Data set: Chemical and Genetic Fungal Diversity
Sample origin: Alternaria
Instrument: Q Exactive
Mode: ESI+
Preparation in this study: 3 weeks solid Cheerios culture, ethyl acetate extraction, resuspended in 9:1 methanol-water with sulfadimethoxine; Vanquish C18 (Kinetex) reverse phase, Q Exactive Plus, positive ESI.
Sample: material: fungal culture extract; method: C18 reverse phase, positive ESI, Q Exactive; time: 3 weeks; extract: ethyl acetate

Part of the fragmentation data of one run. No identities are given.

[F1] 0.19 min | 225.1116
main peaks [over 25%] at m/z 123.0437 95.0853 81.0697 189.1632 69.0698 109.1010 225.1089 97.1010 83.0854 67.0542 133.1010 93.0697 207.0648 207.1740 105.0695 207.1006 95.0490 57.0701 147.1164 207.1372 107.0853 119.0853 123.0802 71.0491 165.0905 161.1319 55.0544 71.0853.

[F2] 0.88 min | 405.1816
other peaks [up to 25%] at m/z 161.0542 375.1724 249.1060 277.0481 313.0258 295.0156 182.8374 344.1498 86.8643 109.0403 119.0740 107.9883.
main peaks [over 25%] at m/z 343.1451 205.0805 173.0542.

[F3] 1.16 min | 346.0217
other peaks [up to 25%] at m/z 123.1165 243.0729.
main peaks [over 25%] at m/z 346.0212 102.0912.

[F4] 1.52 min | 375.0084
other peaks [up to 25%] at m/z 311.0074 221.0120 239.0219 334.1577 329.0184 272.0797 306.0283 230.0181 289.9350 292.9973 288.9795 335.1642 95.0854.
main peaks [over 25%] at m/z 283.0116 375.0072 301.0210 265.0002.

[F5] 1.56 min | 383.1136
other peaks [up to 25%] at m/z 337.0704 151.0722 319.0423 303.0276 259.0215 291.0283 190.0860 130.0648 139.0717 183.0979 195.0975 247.0209 148.0756 169.0822 301.0624 260.0253 271.0188 172.0758 277.0480 323.1181 165.0879 118.0644 229.8797 336.9625.
main peaks [over 25%] at m/z 301.0306 289.0308 302.0342 290.0348.

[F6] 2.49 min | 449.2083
other peaks [up to 25%] at m/z 419.1955 217.0802 388.1727 161.0545 387.1237 200.1068 238.1059.
main peaks [over 25%] at m/z 387.1707 249.1062 205.0804 173.0542 237.1065.

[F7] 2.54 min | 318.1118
other peaks [up to 25%] at m/z 295.0956 254.0702 102.0911 273.0855 278.0494 229.0745 139.0726 116.1065 236.0584 211.0641 123.1166 151.0729.
main peaks [over 25%] at m/z 272.0798 290.0904.

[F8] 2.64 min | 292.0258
other peaks [up to 25%] at m/z 130.0648 292.0258 275.0905 229.0854 168.9941 270.0125 142.9785 250.9980 95.0852 245.0800 219.0648 273.0747 70.9577 160.9891 217.0851 201.0906 90.9476 123.0800 81.0697 193.0493 288.0230 199.0045 72.9370 213.0904 259.0941.
main peaks [over 25%] at m/z 269.0099 287.0204 257.0800.

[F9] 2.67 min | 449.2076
other peaks [up to 25%] at m/z 217.0802 279.1167 173.0542 161.0541 237.1064 419.1975 250.1088 253.0375 271.0481 388.1721 355.1451 193.0806.
main peaks [over 25%] at m/z 249.1064 205.0803 387.1710.

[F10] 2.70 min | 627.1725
other peaks [up to 25%] at m/z 235.0278 437.1799 432.1348 259.1604 333.1471 121.0124.
main peaks [over 25%] at m/z 253.0379 431.0998 271.0481.

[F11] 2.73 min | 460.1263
other peaks [up to 25%] at m/z 236.0588 460.1255 253.0378 264.0530 271.0485 283.0887 305.0795 265.0744 156.0325 255.0728 256.0840 277.0851 223.0637 138.0223 443.1352 220.0639 272.0802.
main peaks [over 25%] at m/z 282.0641 254.0692 300.0743 238.0746.

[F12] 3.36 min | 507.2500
other peaks [up to 25%] at m/z 281.1324 237.1065 294.1352 261.1068 250.1088 475.2206 217.0797.
main peaks [over 25%] at m/z 293.1324 249.1064 507.2498 205.0803.

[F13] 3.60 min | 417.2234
other peaks [up to 25%] at m/z 245.1504 399.2157 247.1660 177.0517 264.1648 339.1917 357.2019 259.1296 127.0862 400.2189 381.1280 246.1531 159.0910 72.0806 134.0964 86.0961 277.1396 297.1075 272.1751 187.0865 241.1202 132.0805 167.0698 58.0652 376.0462 371.1819.
main peaks [over 25%] at m/z 417.2267 263.1611.

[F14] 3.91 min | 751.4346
other peaks [up to 25%] at m/z 388.2164 248.1696.
main peaks [over 25%] at m/z 387.2129 247.1662.

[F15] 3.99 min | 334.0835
other peaks [up to 25%] at m/z 311.0678 334.0837 158.9734 294.0606 234.1480 177.0904 252.0300 130.0648 289.0551 161.0956 176.9840 105.0333 133.0644 271.0447 317.1382 155.0334 179.1059 145.1007 194.1174 312.0711 299.1276 271.1314 119.0852.
main peaks [over 25%] at m/z 293.0573 288.0519 270.0415.

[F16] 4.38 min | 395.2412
other peaks [up to 25%] at m/z 95.0489 81.0696 111.0437 95.0852 159.1163 125.0957 69.0698 189.1633 85.0280 93.0697 120.0804.
main peaks [over 25%] at m/z 395.2402 109.1009 188.0699 377.2306 145.1007 121.1008 189.0730 153.0541 187.1476 139.0386 119.0852 147.1163 359.2207 123.0437 133.1008 107.0852 327.1939.

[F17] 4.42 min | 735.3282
other peaks [up to 25%] at m/z 380.1621 735.3281 224.0651 62.9818 104.0080 196.0939.
main peaks [over 25%] at m/z 379.1588.

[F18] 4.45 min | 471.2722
other peaks [up to 25%] at m/z 81.0697 71.0490 97.0646 435.2529 279.1367 121.1009 173.0957 189.0905 107.0853 281.1526 225.1265 145.1008 123.1164 109.0645 69.0698 71.0854 83.0852 161.0956 99.0801 295.1309 119.0849 93.0696.
main peaks [over 25%] at m/z 471.2758 109.1009 453.2638 111.0802 95.0853 253.1215.

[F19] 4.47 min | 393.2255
main peaks [over 25%] at m/z 145.1007 109.1009 173.1320 149.0229 375.2152 85.0282 95.0488 123.0437 95.0853 119.0852 159.1163 107.0853 133.1008 150.0262 81.0697 177.0882 147.1163 329.1735 121.1008 361.1594 157.1008 325.1786 201.1271 375.1768 221.1524 161.0956 215.1434 187.1476.

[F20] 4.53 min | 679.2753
other peaks [up to 25%] at m/z 255.0896 378.1293 400.1417 395.1363 539.2300 360.1185 499.1623 219.0678 313.1097 331.1205.
main peaks [over 25%] at m/z 377.1257 679.2753 359.1152 237.0791.

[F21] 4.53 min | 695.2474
other peaks [up to 25%] at m/z 357.0763 329.0822 235.0407 416.1139 394.1012 356.0692 376.0906 374.0799 514.1269 515.1320 253.0514 268.0339 555.2007 343.0612 276.0672 311.0712 339.0659 512.1112 677.2322 676.2290 417.1163 554.1948 358.0805 330.0860.
main peaks [over 25%] at m/z 393.0982 375.0874 267.0307 695.2473.

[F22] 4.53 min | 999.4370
other peaks [up to 25%] at m/z 680.2786 400.1417 237.0791 378.1291 255.0896 395.1363 539.2303 499.1624 360.1183.
main peaks [over 25%] at m/z 377.1257 679.2751 359.1150.

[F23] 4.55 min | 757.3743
other peaks [up to 25%] at m/z 343.1504 438.2174 203.1037 401.1935 163.0361 439.2287 344.1541.
main peaks [over 25%] at m/z 437.2144.

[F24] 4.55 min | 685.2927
other peaks [up to 25%] at m/z 366.1355 203.1038 505.1327 344.1536 665.2874 163.0361 226.0890 485.1730 321.1688 506.1343.
main peaks [over 25%] at m/z 365.1322 225.0856 343.1504.

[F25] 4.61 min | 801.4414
other peaks [up to 25%] at m/z 388.2164 435.2135 440.2332 438.2173 434.2061 385.1977 248.1692.
main peaks [over 25%] at m/z 387.2129 437.2145 439.2301 247.1661.

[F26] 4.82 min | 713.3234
other peaks [up to 25%] at m/z 380.1513 177.0518 358.1696 203.1037 226.0890.
main peaks [over 25%] at m/z 379.1478 225.0856 357.1661.

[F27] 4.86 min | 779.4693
other peaks [up to 25%] at m/z 402.2321 248.1693 177.0516.
main peaks [over 25%] at m/z 401.2283 247.1661.

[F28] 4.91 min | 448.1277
other peaks [up to 25%] at m/z 336.0028 412.2914 416.1743 429.2973 345.0160 393.0681 431.2029 269.1893 429.1808 393.2787 289.2134 271.1642 289.1749 253.1943 430.3010 397.1607 411.2147 374.0549 350.0543 251.1785 278.9822 271.2024 113.0574 163.0360.
main peaks [over 25%] at m/z 392.0651 411.2880 415.1711 448.1287.

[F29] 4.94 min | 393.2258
main peaks [over 25%] at m/z 393.2236 85.0282 145.1008 123.0437 149.0230 375.2152 69.0698 95.0489 187.1478 109.1010 119.0852 59.0492 147.1163 159.1163 95.0852 107.0852 184.0966 203.1427 325.1790 297.1836 133.1007 357.2053 81.0697 157.1005 121.1008 150.0263 173.1317 101.0595.

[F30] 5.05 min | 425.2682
other peaks [up to 25%] at m/z 113.0594 159.0801 95.0852 295.2041 123.0802 81.0697 67.0542 247.1479 408.2600 227.1425 173.0957 109.1009 95.0489 119.0853 145.1008 161.0956 121.0644 107.0852 293.1878 133.1008.
main peaks [over 25%] at m/z 425.2646 407.2556 265.1584 85.0646 311.1992 283.1684 389.2452 137.0958.

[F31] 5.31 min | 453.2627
other peaks [up to 25%] at m/z 107.0855 137.0959 297.2194 295.1317 307.1682 123.1161 155.1060 297.1488 93.0697 251.1420 111.0804 273.0764.
main peaks [over 25%] at m/z 99.0802 453.2582 109.1009 281.1529 435.2498 95.0853 81.0696 121.1009 279.1369 97.0645 237.1266 139.1114 69.0698 263.1425 255.1379 417.2406.

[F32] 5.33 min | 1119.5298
other peaks [up to 25%] at m/z 760.3407 399.1459 277.1102 440.1729 418.1605 435.1676 259.0996 295.1206 381.1359 353.1407 300.1262.
main peaks [over 25%] at m/z 759.3372 417.1570.

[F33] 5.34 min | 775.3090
other peaks [up to 25%] at m/z 397.1082 456.1452 369.1132 434.1324 351.1028 371.1289 353.1183 276.0753 273.0552 416.1217 285.0561 387.1241 396.1007 274.0621 230.0706 414.1121 398.1118 383.1815 457.1477 757.2971 352.1079 370.1184 554.1577.
main peaks [over 25%] at m/z 275.0721 433.1292 229.0668 775.3094 415.1184.

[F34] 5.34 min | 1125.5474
other peaks [up to 25%] at m/z 383.1814 406.1664 765.3526 266.1200.
main peaks [over 25%] at m/z 405.1632 265.1167.

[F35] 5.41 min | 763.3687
other peaks [up to 25%] at m/z 420.1759 442.1884 302.1415 261.1146 280.1293 417.1323 402.1658 277.0872 309.0774 437.1834 298.1395 291.1260 435.1449 443.1917 355.1571 229.0668 418.1628.
main peaks [over 25%] at m/z 419.1725 279.1258 763.3676 401.1621 297.1362.

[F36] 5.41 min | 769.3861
other peaks [up to 25%] at m/z 408.1823 245.1505 386.2007 268.1357 406.1667 163.0360 265.1169 405.1625 266.1202.
main peaks [over 25%] at m/z 407.1789 267.1324 385.1971.

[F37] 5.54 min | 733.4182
other peaks [up to 25%] at m/z 163.0361 372.2212 386.2011 231.1712 384.2240 383.2205 246.1538.
main peaks [over 25%] at m/z 385.1971 371.2179 245.1504.

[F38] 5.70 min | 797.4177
other peaks [up to 25%] at m/z 422.1981 245.1505 268.1358 177.0518 400.2162 437.1925 265.1175 383.2176 420.1814.
main peaks [over 25%] at m/z 421.1948 267.1324 399.2129.

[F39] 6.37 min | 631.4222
other peaks [up to 25%] at m/z 353.1987 376.2146 317.1776 281.1415 336.1915 263.1310 358.2041 304.1571 377.2181.
main peaks [over 25%] at m/z 335.1882.

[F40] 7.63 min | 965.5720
other peaks [up to 25%] at m/z 482.2940 508.2732 356.2265.
main peaks [over 25%] at m/z 481.2907 507.2700 355.2230.

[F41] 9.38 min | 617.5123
other peaks [up to 25%] at m/z 107.0853 135.1165 123.1166 97.1010 599.5015 119.0853 133.1008 79.0541 55.0544 149.1320 339.2885 261.2208 339.2490 105.0696 147.1165 57.0701 335.2569 137.1323 163.1477.
main peaks [over 25%] at m/z 617.5047 81.0697 95.0853 67.0542 109.1009 69.0698 121.1009 93.0697 83.0853.

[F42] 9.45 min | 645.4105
other peaks [up to 25%] at m/z 426.2681 337.1763 243.1350 95.0868 339.2496 109.1026 81.0711 333.2014 74.0975 69.0711 59.0616 119.0871 147.1183 123.0455 93.0712 121.1026 67.0554 83.0866 329.2124 107.0869 365.1710 145.1026 57.0712 189.1653 306.2796.
main peaks [over 25%] at m/z 645.4058 425.2650.

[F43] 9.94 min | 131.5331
other peaks [up to 25%] at m/z 112.0176 115.9637 89.0017 98.0069 120.0251 86.0963 110.0199 100.0131 87.0039 78.9987.
main peaks [over 25%] at m/z 111.0199 88.0040 97.0093.

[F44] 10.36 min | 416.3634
other peaks [up to 25%] at m/z 398.2679 200.0913 152.0823 134.0961 164.0828 156.1015 177.0906 168.1015 399.2719 380.2567 192.1095 58.0653 143.0810 122.0723 205.1217 344.2216.
main peaks [over 25%] at m/z 151.0750 416.3636 191.1063 150.0672.

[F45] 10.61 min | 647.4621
other peaks [up to 25%] at m/z 177.0518 494.4035.
main peaks [over 25%] at m/z 647.4619 493.4002.

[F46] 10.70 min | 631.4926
other peaks [up to 25%] at m/z 475.3151 362.1868 587.4404 531.3779 419.2526 319.2231 57.0701 306.1249 375.2489 363.1900 282.1615.
main peaks [over 25%] at m/z 474.3118 586.4364 530.3745 418.2494 631.4883.

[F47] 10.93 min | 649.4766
other peaks [up to 25%] at m/z 495.4156 177.0517 496.4200 365.2079 494.4068 366.2119 178.0555 81.0696 367.2210.
main peaks [over 25%] at m/z 649.4774.

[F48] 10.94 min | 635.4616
other peaks [up to 25%] at m/z 163.0361 496.4191.
main peaks [over 25%] at m/z 635.4617 495.4156.

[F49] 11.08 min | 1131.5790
other peaks [up to 25%] at m/z 697.3099 769.3837 465.1308 501.2129 440.1870 913.4939 236.0883 410.1401 869.4694 823.4343 453.1810 412.2805 609.2762 485.2167 607.2441 413.1599 483.2077 679.2999 428.1489 842.4463.
main peaks [over 25%] at m/z 912.4909 484.2130 412.1559 502.2236 841.4401 1131.5718 525.2401 430.1663.

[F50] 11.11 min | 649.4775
other peaks [up to 25%] at m/z 177.0517 496.4188 218.0784.
main peaks [over 25%] at m/z 649.4775 495.4155.

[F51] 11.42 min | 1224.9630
other peaks [up to 25%] at m/z 607.3889 663.4507 383.1392 496.2677 282.2784 307.2835 608.3923 552.3301 440.2052 327.0767 562.5174 664.4543 300.2886 325.2908.
main peaks [over 25%] at m/z 306.2781 495.2643 439.2015 324.2884 551.3268.
